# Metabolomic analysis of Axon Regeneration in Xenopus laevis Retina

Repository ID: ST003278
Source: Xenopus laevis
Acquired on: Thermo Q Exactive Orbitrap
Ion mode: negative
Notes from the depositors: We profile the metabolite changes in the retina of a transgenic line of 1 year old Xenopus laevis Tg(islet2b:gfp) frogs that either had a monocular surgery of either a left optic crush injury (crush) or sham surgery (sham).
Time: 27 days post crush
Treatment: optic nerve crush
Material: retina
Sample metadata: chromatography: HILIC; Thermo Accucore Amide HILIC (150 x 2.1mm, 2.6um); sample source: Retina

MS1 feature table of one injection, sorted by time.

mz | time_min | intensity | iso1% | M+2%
310.931 | 10.38 | 3.1e3 | - | -
196.946 | 10.38 | 2.7e3 | - | -
318.930 | 10.38 | 2.2e3 | - | -
226.966 | 10.38 | 2.1e3 | - | -
172.087 | 10.39 | 3.4e4 | - | -
180.972 | 10.39 | 2.5e4 | - | -
208.064 | 10.39 | 1.5e4 | - | -
242.943 | 10.39 | 1.4e4 | - | -
119.034 | 10.39 | 1.3e4 | - | -
256.959 | 10.39 | 7.0e3 | - | -
82.953 | 10.39 | 6.8e3 | - | -
140.985 | 10.39 | 3.9e3 | - | -
91.003 | 10.39 | 3.7e3 | - | -
92.927 | 10.39 | 3.3e3 | - | -
84.950 | 10.39 | 2.6e3 | - | -
105.959 | 10.39 | 2.4e3 | - | -
344.979 | 10.39 | 1.6e3 | - | -
190.928 | 10.41 | 3.5e4 | - | -
92.006 | 10.48 | 1.8e4 | - | -
158.990 | 10.48 | 3.0e3 | - | -
248.960 | 10.50 | 9.8e3 | - | -
140.985 | 10.50 | 3.3e3 | - | -
180.972 | 10.59 | 2.8e4 | - | -
208.064 | 10.59 | 2.4e4 | - | -
421.227 | 10.59 | 1.2e4 | - | -
248.961 | 10.59 | 1.1e4 | - | -
194.988 | 10.59 | 5.5e3 | - | -
218.093 | 10.59 | 5.3e3 | - | -
87.715 | 10.62 | 1.8e3 | - | -
172.087 | 10.69 | 3.8e4 | - | -
180.972 | 10.69 | 2.5e4 | - | -
188.971 | 10.69 | 2.5e4 | - | -
127.000 | 10.69 | 1.4e4 | - | -
248.961 | 10.69 | 9.8e3 | - | -
119.034 | 10.69 | 8.9e3 | - | -
87.709 | 10.71 | 1.5e3 | - | -
87.712 | 10.74 | 2.0e3 | - | -
789.391 | 10.78 | 1.7e3 | - | -
172.087 | 10.90 | 2.2e4 | - | -
174.955 | 10.90 | 1.8e4 | - | -
119.034 | 10.90 | 1.7e4 | - | -
208.064 | 10.90 | 1.2e4 | - | -
132.867 | 10.90 | 9.5e3 | - | -
127.000 | 10.90 | 9.1e3 | - | -
421.227 | 10.90 | 7.2e3 | - | -
248.960 | 10.90 | 6.6e3 | - | -
134.864 | 10.90 | 5.9e3 | - | -
128.959 | 10.90 | 4.9e3 | - | -
316.948 | 10.90 | 1.9e3 | - | -
158.990 | 10.90 | 1.6e3 | - | -
172.087 | 11.06 | 3.0e4 | - | -
82.971 | 11.06 | 2.5e4 | - | -
208.064 | 11.06 | 2.0e4 | - | -
119.034 | 11.06 | 1.5e4 | - | -
134.864 | 11.06 | 7.4e3 | - | -
248.960 | 11.06 | 5.0e3 | - | -
158.990 | 11.06 | 2.2e3 | - | -
87.712 | 11.06 | 1.9e3 | - | -
127.000 | 11.13 | 1.8e4 | - | -
105.959 | 11.14 | 4.5e3 | - | -
208.064 | 11.16 | 2.8e4 | - | -
180.972 | 11.16 | 2.6e4 | - | -
132.867 | 11.16 | 2.5e4 | - | -
119.034 | 11.16 | 1.9e4 | - | -
134.864 | 11.16 | 1.6e4 | - | -
248.961 | 11.16 | 8.8e3 | - | -
172.087 | 11.28 | 1.8e4 | - | -
208.064 | 11.28 | 1.1e4 | - | -
180.972 | 11.28 | 8.1e3 | - | -
127.000 | 11.28 | 5.0e3 | - | -
210.061 | 11.28 | 3.9e3 | - | -
132.867 | 11.35 | 3.7e4 | - | -
208.064 | 11.35 | 3.7e4 | - | -
180.972 | 11.35 | 2.9e4 | - | -
119.034 | 11.35 | 2.6e4 | - | -
127.000 | 11.35 | 2.3e4 | - | -
134.864 | 11.35 | 2.3e4 | - | -
421.227 | 11.35 | 1.4e4 | - | -
82.953 | 11.35 | 1.1e4 | - | -
128.959 | 11.35 | 1.1e4 | - | -
195.810 | 11.35 | 9.2e3 | - | -
194.988 | 11.35 | 7.1e3 | - | -
129.975 | 11.35 | 3.0e3 | - | -
210.061 | 11.41 | 1.0e4 | - | -
136.862 | 11.41 | 9.6e3 | - | -
248.961 | 11.41 | 9.2e3 | - | -
136.861 | 11.41 | 3.4e3 | - | -
212.979 | 11.41 | 1.6e3 | - | -
87.714 | 11.42 | 1.5e3 | - | -
92.006 | 11.48 | 1.9e4 | - | -
180.972 | 11.48 | 1.7e4 | - | -
94.989 | 11.48 | 1.3e4 | - | -
127.000 | 11.48 | 1.2e4 | - | -
195.810 | 11.48 | 1.0e4 | - | -
93.007 | 11.48 | 9.6e3 | - | -
84.950 | 11.48 | 8.7e3 | - | -
107.993 | 11.48 | 6.3e3 | - | -
134.864 | 11.56 | 6.5e3 | - | -
87.716 | 11.56 | 1.7e3 | - | -
174.955 | 11.60 | 2.3e4 | - | -
180.972 | 11.60 | 1.8e4 | - | -
102.956 | 11.60 | 1.2e4 | - | -
92.006 | 11.61 | 1.4e4 | - | -
93.007 | 11.61 | 5.3e3 | - | -
134.864 | 11.63 | 2.8e4 | - | -
158.846 | 11.63 | 2.0e4 | - | -
82.953 | 11.65 | 3.7e4 | - | -
82.971 | 11.65 | 1.7e4 | - | -
248.887 | 11.65 | 2.0e3 | - | -
218.963 | 11.65 | 1.5e3 | - | -
286.912 | 11.68 | 3.0e3 | - | -
188.861 | 11.68 | 2.3e3 | - | -
789.382 | 11.68 | 1.5e3 | - | -
161.842 | 11.70 | 3.9e4 | - | -
187.860 | 11.70 | 2.9e4 | - | -
180.972 | 11.70 | 2.8e4 | - | -
136.862 | 11.70 | 2.5e4 | - | -
255.822 | 11.70 | 2.5e4 | - | -
208.934 | 11.70 | 2.5e4 | - | -
127.000 | 11.70 | 2.4e4 | - | -
163.839 | 11.70 | 2.1e4 | - | -
119.034 | 11.70 | 2.1e4 | - | -
189.857 | 11.70 | 2.0e4 | - | -
159.844 | 11.70 | 2.0e4 | 9 | -
201.802 | 11.70 | 1.6e4 | - | -
188.971 | 11.70 | 1.5e4 | - | -
170.870 | 11.70 | 1.5e4 | - | -
204.944 | 11.70 | 1.5e4 | - | -
128.959 | 11.70 | 1.3e4 | - | -
170.944 | 11.70 | 1.2e4 | - | -
190.928 | 11.70 | 1.2e4 | - | -
248.960 | 11.70 | 1.1e4 | - | -
172.867 | 11.70 | 1.0e4 | - | -
210.931 | 11.70 | 9.5e3 | - | -
219.855 | 11.70 | 9.3e3 | - | -
180.899 | 11.70 | 8.8e3 | - | -
194.988 | 11.70 | 8.4e3 | - | -
136.861 | 11.70 | 8.3e3 | - | -
184.886 | 11.70 | 8.3e3 | - | -
221.852 | 11.70 | 7.8e3 | - | -
259.816 | 11.70 | 7.5e3 | - | -
170.832 | 11.70 | 7.0e3 | - | -
262.976 | 11.70 | 6.8e3 | - | -
242.943 | 11.70 | 6.1e3 | - | -
194.915 | 11.70 | 5.8e3 | - | -
135.970 | 11.70 | 5.7e3 | - | -
168.835 | 11.70 | 5.7e3 | - | -
189.931 | 11.70 | 5.5e3 | - | -
140.985 | 11.70 | 5.5e3 | - | -
116.971 | 11.70 | 5.3e3 | - | -
186.883 | 11.70 | 5.3e3 | - | -
160.915 | 11.70 | 5.1e3 | - | -
119.946 | 11.70 | 4.9e3 | - | -
258.916 | 11.70 | 4.7e3 | - | -
202.987 | 11.70 | 4.6e3 | - | -
316.948 | 11.70 | 4.5e3 | - | -
214.135 | 11.70 | 4.3e3 | - | -
330.964 | 11.70 | 4.2e3 | - | -
152.883 | 11.70 | 4.2e3 | - | -
178.942 | 11.70 | 3.9e3 | - | -
150.886 | 11.70 | 3.9e3 | - | -
129.975 | 11.70 | 3.8e3 | - | -
138.859 | 11.70 | 3.8e3 | - | -
238.932 | 11.70 | 3.8e3 | - | -
203.947 | 11.70 | 3.7e3 | - | -
196.947 | 11.70 | 3.6e3 | - | -
142.909 | 11.70 | 3.6e3 | - | -
172.941 | 11.70 | 3.5e3 | - | -
169.873 | 11.70 | 3.5e3 | - | -
228.903 | 11.70 | 3.5e3 | - | -
154.898 | 11.70 | 3.3e3 | - | -
172.830 | 11.70 | 3.3e3 | - | -
166.924 | 11.70 | 3.3e3 | - | -
162.912 | 11.70 | 3.2e3 | - | -
126.880 | 11.70 | 3.2e3 | - | -
160.837 | 11.70 | 3.0e3 | - | -
118.930 | 11.70 | 2.6e3 | - | -
209.934 | 11.70 | 2.6e3 | - | -
179.902 | 11.70 | 2.6e3 | - | -
264.935 | 11.70 | 2.5e3 | - | -
250.112 | 11.70 | 2.4e3 | - | -
211.065 | 11.70 | 2.3e3 | - | -
186.864 | 11.70 | 2.2e3 | - | -
162.835 | 11.70 | 2.2e3 | - | -
230.900 | 11.70 | 2.2e3 | - | -
236.096 | 11.70 | 2.1e3 | - | -
121.943 | 11.70 | 2.0e3 | - | -
333.800 | 11.70 | 1.9e3 | - | -
87.713 | 11.70 | 1.9e3 | - | -
171.870 | 11.70 | 1.8e3 | - | -
172.831 | 11.70 | 1.7e3 | - | -
218.874 | 11.70 | 1.7e3 | - | -
162.902 | 11.70 | 1.7e3 | - | -
142.981 | 11.70 | 1.7e3 | - | -
174.828 | 11.70 | 1.5e3 | - | -
789.401 | 11.74 | 2.2e3 | - | -
335.797 | 11.74 | 1.8e3 | - | -
84.950 | 11.81 | 2.6e4 | - | -
158.846 | 11.81 | 2.1e4 | - | -
82.971 | 11.81 | 1.8e4 | - | -
